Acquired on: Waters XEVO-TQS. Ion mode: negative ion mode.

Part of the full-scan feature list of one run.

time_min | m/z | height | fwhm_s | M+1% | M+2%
0.41 | 242.671 | 9.6e6 | 10 | - | -
0.41 | 153.982 | 6.0e6 | 6 | - | -
0.41 | 154.238 | 5.1e6 | 6 | - | -
0.41 | 154.174 | 5.0e6 | 8 | - | -
0.41 | 153.854 | 4.7e6 | 6 | - | -
0.41 | 153.918 | 4.5e6 | 8 | - | -
0.41 | 306.062 | 3.8e6 | 8 | - | -
0.41 | 326.039 | 2.8e6 | 8 | - | -
0.41 | 232.681 | 2.5e6 | 37 | - | -
0.41 | 326.487 | 2.4e6 | 16 | - | -
0.41 | 305.678 | 1.8e6 | 8 | - | -
0.41 | 305.742 | 1.5e6 | 12 | - | -
0.44 | 242.799 | 1.2e7 | 8 | - | -
0.44 | 243.311 | 1.1e7 | 8 | - | -
0.44 | 243.439 | 8.8e6 | 8 | - | -
0.44 | 135.346 | 4.3e6 | 12 | - | -
0.44 | 283.203 | 2.7e6 | 6 | - | -
0.44 | 96.922 | 2.0e6 | 88 | - | -
0.48 | 129.775 | 5.0e6 | 6 | - | -
0.48 | 267.707 | 4.6e6 | 12 | - | -
0.48 | 135.410 | 2.5e6 | 10 | - | -
0.48 | 339.293 | 2.1e6 | 22 | - | -
0.48 | 339.485 | 1.7e6 | 35 | - | -
0.51 | 267.003 | 3.4e7 | 8 | - | -
0.51 | 266.939 | 3.3e7 | 8 | - | -
0.51 | 267.067 | 3.1e7 | 8 | - | -
0.51 | 267.259 | 3.0e7 | 8 | - | -
0.51 | 266.747 | 2.8e7 | 8 | - | -
0.51 | 266.875 | 2.7e7 | 8 | - | -
0.51 | 266.811 | 2.6e7 | 8 | - | -
0.51 | 267.195 | 2.5e7 | 8 | - | -
0.51 | 267.131 | 2.5e7 | 8 | - | -
0.51 | 267.323 | 2.5e7 | 8 | - | -
0.51 | 266.683 | 2.4e7 | 6 | - | -
0.51 | 267.387 | 2.1e7 | 8 | - | -
0.51 | 266.619 | 2.1e7 | 8 | - | -
0.51 | 267.451 | 2.0e7 | 8 | - | -
0.51 | 266.555 | 1.7e7 | 10 | - | -
0.51 | 267.515 | 1.6e7 | 8 | - | -
0.51 | 267.579 | 1.0e7 | 6 | - | -
